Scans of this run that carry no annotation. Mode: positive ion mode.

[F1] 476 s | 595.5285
83.086,1%|95.087,1%|239.242,1%|247.241,1%|257.246,2%|264.270,4%|265.270,7%|313.273,57%|339.289,47%|559.563,2%|559.589,1%|577.517,100%|595.525,51%

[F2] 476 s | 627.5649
59.063,13%|265.264,2%|311.235,6%|340.288,1%|341.300,1%|581.968,2%|591.584,2%|592.544,1%|609.504,5%|609.573,2%|609.597,3%|627.559,100%

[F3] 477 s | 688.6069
207.034,2%|209.026,2%|221.081,3%|223.085,3%|239.236,2%|267.002,2%|268.993,2%|283.047,2%|313.273,11%|315.269,3%|327.977,2%|339.289,9%|341.012,3%|341.304,15%|342.312,2%|343.015,12%|344.017,6%|345.012,7%|355.067,2%|356.069,3%|357.062,5%|358.065,4%|359.061,2%|387.309,13%|389.307,6%|397.332,2%|402.985,2%|415.339,15%|430.090,3%|431.085,10%|432.087,8%|433.086,11%|579.535,17%|653.567,100%|671.567,22%|688.597,60%

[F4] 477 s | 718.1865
178.991,2%|184.072,14%|207.031,4%|239.011,4%|253.016,9%|253.059,5%|267.027,3%|298.926,3%|299.004,5%|312.946,7%|312.989,15%|326.948,3%|326.966,7%|326.998,4%|327.024,4%|327.036,10%|343.048,2%|359.010,9%|359.023,4%|372.983,22%|372.999,12%|386.966,18%|387.043,4%|432.989,10%|433.806,3%|446.964,4%|447.051,12%|460.972,15%|479.014,11%|506.973,3%|617.494,36%|617.538,14%|640.957,17%|655.939,5%|715.915,7%|718.187,100%

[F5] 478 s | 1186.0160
591.495,41%|617.511,100%|1186.018,35%

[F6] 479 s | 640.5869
250.175,1%|265.252,2%|283.257,1%|337.277,1%|338.276,2%|339.226,1%|339.287,17%|340.291,29%|341.294,19%|342.313,3%|343.311,2%|577.522,1%|603.530,2%|604.529,1%|605.539,66%|622.531,1%|622.600,1%|622.618,1%|623.550,6%|640.583,100%

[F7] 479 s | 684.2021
73.049,2%|147.065,6%|207.031,11%|221.084,20%|223.062,2%|266.998,11%|281.050,14%|295.102,5%|324.985,4%|326.964,1%|341.016,51%|355.069,45%|371.101,1%|400.983,10%|415.036,2%|429.086,86%|445.119,3%|475.002,4%|489.053,5%|563.071,2%|651.140,2%|667.174,1%|682.018,2%|684.199,100%

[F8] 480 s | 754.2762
88.078,3%|88.113,46%|252.981,1%|252.988,1%|266.997,2%|347.361,1%|369.340,2%|369.352,1%|446.977,2%|474.990,2%|481.399,1%|503.018,1%|506.970,1%|613.554,3%|634.482,3%|694.480,4%|694.519,1%|724.069,1%|754.275,100%

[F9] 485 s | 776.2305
184.076,6%|193.052,3%|239.005,3%|253.054,5%|267.000,4%|299.007,4%|312.985,10%|326.968,9%|327.003,6%|327.039,5%|341.014,3%|355.067,3%|372.990,13%|386.972,28%|387.042,11%|400.986,11%|401.022,8%|432.990,8%|446.969,29%|447.048,5%|460.958,19%|461.019,7%|475.005,6%|492.986,4%|506.970,5%|507.051,6%|520.951,6%|521.027,7%|534.977,5%|535.004,3%|567.051,8%|581.035,3%|655.083,3%|759.188,3%|759.206,3%|776.231,100%

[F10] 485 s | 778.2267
253.055,3%|312.951,4%|312.981,7%|327.001,4%|328.963,3%|329.038,4%|372.991,4%|374.986,6%|386.968,10%|387.041,5%|388.969,7%|389.047,3%|400.982,3%|401.003,6%|402.989,6%|434.992,6%|446.975,6%|447.971,4%|448.953,6%|448.973,7%|460.951,4%|462.953,8%|462.991,4%|473.321,3%|476.999,5%|508.947,3%|509.023,4%|522.953,7%|523.034,6%|536.951,3%|537.012,3%|569.051,6%|637.550,3%|743.628,9%|761.191,4%|778.223,100%

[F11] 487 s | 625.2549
73.049,3%|147.065,18%|148.066,6%|149.044,1%|207.032,44%|208.033,24%|221.084,100%|222.085,61%|225.041,3%|267.000,2%|281.051,29%|282.051,23%|295.103,57%|296.104,54%|341.015,2%|342.018,3%|355.070,3%|356.070,4%|369.122,32%|370.121,54%|429.089,2%|430.088,3%|443.138,4%|444.142,11%|517.157,1%|518.159,7%|592.178,2%|608.210,37%

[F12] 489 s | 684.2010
73.049,1%|147.066,2%|207.032,4%|221.084,7%|266.999,3%|281.051,5%|295.103,1%|324.988,1%|341.018,25%|355.070,15%|400.985,3%|415.037,1%|429.089,35%|445.119,1%|475.005,1%|489.054,1%|651.148,1%|682.016,1%|684.202,100%

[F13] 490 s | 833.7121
184.073,25%|312.981,1%|326.966,1%|327.037,1%|372.989,1%|385.274,2%|386.275,2%|386.975,2%|400.990,1%|401.020,1%|446.971,3%|460.957,4%|461.024,1%|506.975,3%|520.953,3%|521.030,1%|534.979,2%|535.015,1%|581.027,2%|650.517,8%|650.581,3%|692.604,1%|715.127,1%|746.587,1%|760.590,1%|774.515,8%|774.575,6%|775.613,1%|775.660,1%|790.575,2%|833.704,100%

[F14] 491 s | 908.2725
267.000,1%|281.049,2%|312.984,1%|326.965,2%|341.020,3%|355.069,9%|371.101,2%|386.971,3%|387.967,1%|388.969,2%|415.040,1%|429.085,9%|446.969,3%|460.946,2%|474.999,1%|520.956,4%|580.948,2%|581.960,1%|582.954,3%|594.940,4%|594.990,1%|595.939,2%|596.921,2%|596.950,1%|640.601,2%|654.945,2%|654.998,1%|656.940,1%|668.999,2%|685.045,2%|743.024,1%|764.595,6%|823.664,26%|848.568,2%|850.667,3%|908.268,100%

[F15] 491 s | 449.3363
59.063,60%|59.084,1%|350.333,1%|350.355,1%|370.940,1%|386.967,7%|388.933,1%|410.320,1%|420.318,3%|449.338,100%

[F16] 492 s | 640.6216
121.097,1%|250.174,1%|264.267,4%|265.241,1%|270.289,1%|282.277,5%|300.290,4%|318.298,4%|338.273,1%|339.288,6%|340.351,1%|341.299,3%|341.320,1%|367.322,1%|604.598,3%|605.538,18%|622.612,43%|623.551,1%|626.996,1%|640.620,100%

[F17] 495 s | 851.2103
184.073,18%|185.074,2%|326.963,3%|341.007,2%|372.956,3%|373.985,8%|386.968,3%|387.972,5%|388.963,2%|401.976,2%|447.970,3%|448.002,3%|460.942,3%|461.953,3%|462.948,2%|520.958,4%|521.944,5%|521.977,3%|534.955,2%|551.510,2%|580.951,5%|581.940,4%|594.977,2%|595.974,2%|609.983,4%|668.592,4%|702.055,2%|730.061,3%|764.599,2%|791.584,2%|791.604,2%|792.571,8%|813.658,2%|824.674,3%|848.928,2%|851.215,100%

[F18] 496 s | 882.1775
239.005,3%|252.980,2%|299.008,3%|312.986,5%|326.968,4%|327.032,3%|372.949,2%|372.993,7%|374.981,2%|386.971,9%|387.035,2%|388.968,3%|400.981,2%|401.020,2%|432.988,5%|446.926,3%|446.968,11%|447.050,3%|448.968,2%|460.948,6%|493.003,4%|506.967,4%|506.986,2%|520.955,9%|521.031,2%|553.007,2%|566.982,2%|580.907,2%|580.958,8%|594.941,4%|626.997,2%|640.959,2%|654.932,3%|823.667,2%|824.674,4%|882.181,100%

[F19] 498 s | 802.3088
184.072,100%|185.076,11%|386.968,5%|400.986,3%|446.974,4%|460.955,8%|461.018,3%|475.001,6%|477.000,3%|535.001,2%|784.681,2%

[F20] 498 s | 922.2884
147.066,1%|221.083,1%|223.064,1%|266.999,3%|281.051,5%|297.084,1%|341.018,8%|355.069,22%|371.100,25%|386.970,1%|415.038,1%|429.090,12%|445.118,15%|503.107,2%|519.140,3%|520.960,1%|593.146,1%|654.939,1%|835.633,1%|837.672,1%|922.286,100%

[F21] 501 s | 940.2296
239.005,2%|252.985,2%|312.981,4%|372.994,2%|386.971,11%|401.023,2%|446.975,8%|447.046,2%|460.950,7%|461.951,2%|462.948,3%|506.937,2%|506.980,4%|520.955,10%|534.973,2%|536.961,2%|580.929,4%|580.965,5%|581.001,2%|582.967,2%|594.921,2%|594.947,6%|596.926,2%|626.974,2%|627.003,2%|640.932,2%|640.959,2%|642.865,2%|642.937,3%|654.908,3%|654.948,6%|656.928,3%|700.965,2%|714.950,2%|819.005,2%|940.219,100%

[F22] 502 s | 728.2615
59.061,1%|73.049,1%|132.101,4%|132.136,5%|147.067,1%|207.034,1%|221.083,23%|223.068,5%|266.998,5%|267.024,3%|267.043,4%|281.048,15%|295.104,14%|326.966,2%|337.286,3%|341.020,8%|341.049,2%|355.068,11%|369.119,11%|429.082,17%|429.103,2%|429.128,3%|489.064,3%|503.093,6%|503.114,8%|503.150,1%|579.524,5%|581.556,3%|593.139,2%|693.606,4%|728.264,100%

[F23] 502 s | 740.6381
102.093,1%|109.105,1%|155.110,1%|239.231,1%|282.276,1%|439.343,4%|453.352,4%|467.372,72%|467.842,1%|481.384,2%|495.398,1%|551.501,27%|565.515,4%|579.531,4%|599.515,1%|619.537,1%|680.539,8%|705.591,1%|705.641,4%|740.635,100%

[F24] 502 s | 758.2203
147.065,3%|184.073,9%|207.032,2%|221.083,5%|266.999,2%|281.051,24%|295.102,1%|324.987,1%|326.966,3%|341.017,12%|355.068,8%|369.120,1%|400.983,1%|415.036,8%|429.088,13%|475.001,1%|503.106,19%|741.187,1%|755.799,1%|758.219,100%

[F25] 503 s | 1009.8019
301.140,1%|411.957,1%|413.266,100%|619.525,82%|711.050,1%|711.565,4%|712.060,2%|1009.799,66%

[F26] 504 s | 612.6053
88.113,3%|223.080,6%|264.271,34%|281.051,3%|283.265,3%|313.275,45%|339.288,64%|355.076,4%|577.517,100%|579.523,11%|579.541,5%|579.562,7%|612.612,22%

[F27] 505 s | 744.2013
125.004,1%|147.067,4%|184.072,17%|207.032,9%|221.085,8%|248.984,1%|281.051,14%|295.103,3%|341.014,1%|341.029,7%|355.062,2%|415.036,6%|429.046,2%|429.072,7%|429.092,5%|503.112,16%|505.090,1%|594.920,3%|684.504,3%|744.201,100%

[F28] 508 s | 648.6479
252.269,4%|262.254,1%|264.269,45%|282.279,7%|600.606,3%|612.605,11%|630.618,100%

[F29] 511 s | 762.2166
147.066,2%|207.033,1%|221.084,3%|222.085,2%|223.082,3%|281.052,10%|282.052,8%|283.049,14%|284.049,4%|285.047,3%|328.963,2%|341.018,3%|342.019,3%|343.016,7%|344.017,3%|345.014,3%|355.070,2%|356.070,2%|357.067,5%|358.069,2%|359.066,2%|416.038,2%|417.036,5%|418.036,3%|419.033,3%|429.087,2%|430.088,2%|431.088,7%|432.087,4%|433.085,5%|504.105,2%|505.106,9%|506.106,6%|507.104,10%|745.192,1%|762.217,100%

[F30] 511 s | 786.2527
184.073,27%|645.617,6%|784.112,1%|786.252,100%

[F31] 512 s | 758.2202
73.049,3%|147.066,15%|149.045,2%|184.074,1%|207.032,15%|221.084,27%|223.063,2%|225.042,1%|248.988,2%|265.020,4%|266.999,10%|280.164,1%|281.051,66%|295.103,10%|299.062,3%|324.987,4%|326.966,14%|341.017,40%|355.070,42%|369.122,5%|371.100,1%|399.003,1%|400.985,5%|415.036,39%|429.088,64%|445.120,3%|460.952,2%|475.004,6%|489.054,2%|503.106,82%|519.138,2%|563.073,3%|725.164,2%|741.194,7%|755.805,6%|758.219,100%

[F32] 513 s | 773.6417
59.064,12%|113.059,5%|184.073,86%|185.076,7%|313.011,4%|327.035,4%|341.304,68%|342.308,42%|342.333,6%|360.311,9%|383.255,7%|397.333,29%|398.339,57%|471.366,8%|608.581,11%|633.531,6%|633.566,6%|691.635,5%|713.415,5%|713.484,7%|713.501,15%|713.528,6%|714.503,4%|738.633,100%|755.610,5%|756.644,55%

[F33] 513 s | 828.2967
88.077,1%|88.114,45%|184.074,2%|645.480,1%|769.469,1%|828.296,100%

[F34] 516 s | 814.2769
74.099,9%|184.073,100%|185.076,10%|263.093,3%|474.997,7%|549.051,6%|672.631,4%|673.640,8%|814.282,83%

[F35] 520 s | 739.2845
59.062,13%|88.115,1%|100.121,2%|102.129,5%|264.276,2%|323.226,1%|338.189,7%|339.202,3%|341.304,8%|412.235,1%|413.259,12%|426.817,1%|647.541,3%|647.561,8%|679.523,1%|680.513,1%|708.028,4%|722.637,17%|739.283,100%

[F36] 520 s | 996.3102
207.031,1%|221.082,1%|223.064,1%|239.003,1%|267.000,2%|281.050,3%|297.084,1%|312.982,1%|326.962,1%|341.020,6%|355.069,14%|371.100,17%|372.958,1%|372.999,1%|386.960,1%|401.028,1%|429.091,8%|445.121,11%|446.974,2%|460.949,1%|506.968,1%|519.134,3%|520.957,1%|580.950,1%|593.146,1%|594.925,1%|596.927,1%|654.931,1%|667.190,1%|773.063,1%|936.510,1%|936.631,1%|979.710,1%|996.306,100%

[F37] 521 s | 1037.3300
59.065,2%|88.113,1%|259.166,1%|301.144,1%|413.264,100%|506.355,1%|595.939,1%|647.555,85%|715.948,1%|725.048,3%|725.082,1%|725.583,3%|756.017,2%|799.979,2%|952.520,1%|952.581,1%|1037.334,74%

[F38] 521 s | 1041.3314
59.066,5%|252.985,4%|326.965,9%|356.069,5%|387.982,4%|413.264,4%|414.271,4%|416.283,4%|446.983,7%|460.943,4%|520.931,3%|520.953,10%|534.030,3%|534.966,5%|580.937,3%|580.971,3%|594.930,4%|595.906,3%|595.948,3%|609.977,3%|610.033,3%|610.993,6%|647.555,3%|649.586,3%|650.579,6%|655.944,5%|729.931,8%|744.000,3%|789.985,7%|834.006,3%|981.621,3%|1041.332,100%

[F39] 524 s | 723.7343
323.225,74%|341.236,2%|369.351,3%|370.356,4%|379.253,6%|397.262,4%|551.321,1%|607.396,2%|607.497,4%|663.443,5%|663.521,100%|706.504,32%|723.735,3%

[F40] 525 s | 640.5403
88.114,6%|149.136,4%|339.288,3%|341.299,16%|369.354,46%|413.262,10%|413.278,3%|594.937,25%|605.517,8%|605.548,100%|607.557,31%|622.413,25%|622.611,6%|622.638,29%|622.679,17%|623.562,4%

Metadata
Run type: pooled QC
Dataset: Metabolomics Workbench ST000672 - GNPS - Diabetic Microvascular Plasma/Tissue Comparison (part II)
